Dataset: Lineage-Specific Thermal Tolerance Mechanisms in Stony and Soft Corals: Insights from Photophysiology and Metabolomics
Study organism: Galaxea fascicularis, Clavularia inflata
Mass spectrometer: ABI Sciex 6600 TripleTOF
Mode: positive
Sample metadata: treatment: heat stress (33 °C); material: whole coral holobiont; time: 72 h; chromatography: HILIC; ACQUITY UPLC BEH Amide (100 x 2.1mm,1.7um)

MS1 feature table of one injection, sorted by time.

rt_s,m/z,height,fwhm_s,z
150,448.342,1.1e7,5,1
150,756.614,1.0e7,7,1
150,136.062,9.7e6,5,-
150,78.287,5.0e6,5,-
150,806.625,3.2e6,5,1
150,743.604,2.5e6,5,-
150,78.399,2.1e6,5,-
150,603.534,1.7e6,5,-
150,840.568,1.5e6,13,-
150,81.178,1.4e6,7,-
150,86.287,1.2e6,3,-
150,121.076,1.2e6,5,-
150,81.619,1.0e6,3,-
150,722.629,9.3e6,7,1
150,720.613,8.6e6,7,1
150,744.616,6.0e6,7,-
150,74.287,4.5e6,5,-
150,389.145,2.2e6,7,-
150,518.420,1.7e6,5,-
150,992.594,1.5e6,5,-
150,78.511,1.4e6,5,-
151,774.563,1.2e7,5,1
151,750.568,9.4e6,5,1
151,740.583,4.8e6,5,1
151,372.383,4.5e6,2,-
151,860.600,4.0e6,6,1
151,380.279,3.6e6,7,-
151,814.553,3.2e6,5,-
151,76.954,2.6e6,5,-
151,850.592,2.3e6,6,1
151,92.068,2.1e6,5,-
151,678.506,2.0e6,3,-
151,79.621,1.4e6,4,-
151,133.076,1.1e6,9,-
152,734.627,7.4e6,8,1
152,910.640,6.9e6,3,1
152,742.601,5.7e6,5,-
152,607.183,3.7e6,7,1
152,784.546,2.9e6,4,1
152,78.063,2.4e6,7,-
152,223.108,1.8e6,10,-
152,141.139,1.7e6,4,-
152,118.065,1.2e6,5,-
152,302.305,8.3e6,3,-
152,754.597,8.0e6,7,1
152,724.644,4.7e6,10,-
152,722.535,4.0e6,5,1
152,738.568,3.8e6,5,1
152,736.643,3.7e6,6,1
152,772.547,2.8e6,4,-
152,748.548,2.7e6,3,1
152,745.620,2.5e6,7,-
152,77.178,2.0e6,6,-
152,72.505,2.0e6,12,-
152,116.071,1.4e6,8,-
153,71.172,6.2e6,3,-
153,72.730,6.2e6,5,-
153,75.844,5.4e6,5,-
153,75.397,3.6e6,6,-
153,691.262,3.4e6,4,-
153,73.839,2.7e6,5,-
153,824.577,2.1e6,6,-
153,75.508,1.5e6,5,-
153,75.173,1.2e6,3,-
154,183.061,7.2e6,11,-
154,142.097,6.5e6,5,-
154,724.550,6.2e6,5,1
154,115.123,4.7e6,4,-
154,74.063,4.6e6,5,-
154,160.045,3.5e6,8,-
154,812.577,3.4e6,4,-
154,75.621,3.2e6,7,-
154,646.504,3.1e6,8,-
154,840.650,3.0e6,5,1
154,790.561,3.0e6,9,-
154,88.112,2.5e6,60,-
154,77.402,2.4e6,5,-
154,613.481,2.3e6,8,-
154,74.175,2.1e6,5,-
154,101.035,1.6e6,8,-
154,78.959,1.2e6,6,-
154,667.608,1.1e6,4,-
154,97.991,1.1e6,7,-
154,73.951,1.0e6,3,-
154,710.534,1.1e7,3,1
154,74.287,9.0e6,5,-
154,75.844,8.5e6,3,-
154,708.519,6.5e6,3,1
154,98.975,4.3e6,12,-
154,798.563,3.9e6,5,1
154,75.956,3.5e6,5,-
154,74.399,3.5e6,7,-
154,102.128,2.9e6,6,-
154,894.701,2.5e6,6,-
154,460.306,2.3e6,3,-
154,820.629,2.2e6,3,-
154,81.045,1.6e6,12,-
154,72.081,1.4e6,61,-
154,75.732,1.4e6,4,-
155,686.535,9.2e6,5,1
155,696.520,9.0e6,5,1
155,124.024,8.3e6,12,-
155,660.521,6.1e6,7,1
155,72.841,5.9e6,3,-
155,206.046,4.6e6,5,-
155,158.012,4.3e6,11,-
155,71.284,3.5e6,5,-
155,72.282,3.2e6,5,-
155,98.097,2.6e6,8,-
155,70.725,2.0e6,4,-
155,72.393,1.4e6,3,-
155,189.113,1.4e6,10,-
156,684.520,1.2e7,4,1
156,218.046,5.6e6,5,-
156,736.573,4.7e6,13,1
156,774.626,4.7e6,11,-
156,768.635,4.6e6,4,1
156,634.504,4.1e6,6,1
156,361.358,2.6e6,3,-
156,804.670,2.5e6,7,1
156,299.163,2.4e6,3,-
156,125.025,1.6e6,3,-
156,858.583,1.5e6,12,-
156,123.040,1.1e6,4,-
156,688.492,7.8e6,4,1
156,70.949,5.7e6,4,-
156,72.506,5.6e6,5,-
156,694.504,2.5e6,3,-
156,72.617,2.4e6,6,-
156,77.615,2.2e6,3,-
156,282.013,1.2e6,7,-
157,142.035,1.2e7,11,1
157,71.173,1.1e7,5,-
157,620.488,5.6e6,5,1
157,126.022,1.7e6,9,-
157,692.486,1.5e6,4,-
157,185.082,1.3e6,13,-
158,661.483,6.9e6,5,1
158,1002.614,5.9e6,4,1
158,672.520,5.0e6,6,1
158,385.274,3.4e6,4,-
158,838.639,3.4e6,5,-
158,790.657,2.5e6,7,-
158,1007.571,2.1e6,3,-
158,738.624,7.8e6,6,1
158,678.470,7.3e6,5,1
158,282.191,5.0e6,3,-
158,674.477,4.5e6,4,-
158,662.418,3.6e6,4,-
158,740.602,3.4e6,3,-
158,71.060,3.2e6,7,-
158,802.655,2.9e6,10,-
158,601.208,2.7e6,9,-
158,108.287,2.0e6,3,-
158,159.017,1.7e6,21,-
158,771.598,1.4e6,5,-
159,130.159,1.0e7,3,-
159,762.628,8.8e6,4,1
159,988.599,8.5e6,4,1
159,647.468,4.8e6,3,1
159,70.608,4.8e6,3,-
159,830.588,4.7e6,5,1
159,686.476,4.4e6,4,-
159,70.384,4.3e6,3,-
159,201.164,3.6e6,5,-
159,345.242,3.4e6,5,-
159,816.575,3.0e6,5,-
159,596.488,3.0e6,3,1
159,777.493,2.9e6,3,1
159,995.513,2.6e6,5,1
159,118.065,2.4e6,7,-
159,676.455,2.4e6,6,-
159,495.296,2.3e6,5,-
159,766.564,2.3e6,3,-
159,377.268,2.2e6,3,-
159,211.148,1.7e6,3,-
159,329.211,1.4e6,3,-
159,848.586,1.3e6,7,-
160,285.221,1.2e7,4,1
160,267.211,7.6e6,5,1
160,257.190,7.2e6,6,1
160,615.441,6.6e6,3,1
160,736.608,6.1e6,6,1
160,712.572,5.4e6,3,-
160,990.615,5.1e6,4,1
160,161.132,4.3e6,5,-
160,997.526,3.9e6,5,1
160,608.468,3.8e6,3,-
160,171.117,3.8e6,5,-
160,582.451,3.7e6,3,-
160,361.275,3.6e6,5,-
160,108.512,3.4e6,3,-
160,185.132,3.3e6,5,-
160,730.562,3.2e6,5,1
160,660.460,3.1e6,6,-
160,91.054,3.0e6,7,-
160,168.081,2.7e6,5,-
160,775.629,2.4e6,12,-
160,674.439,2.1e6,5,-
160,242.198,1.9e6,4,-
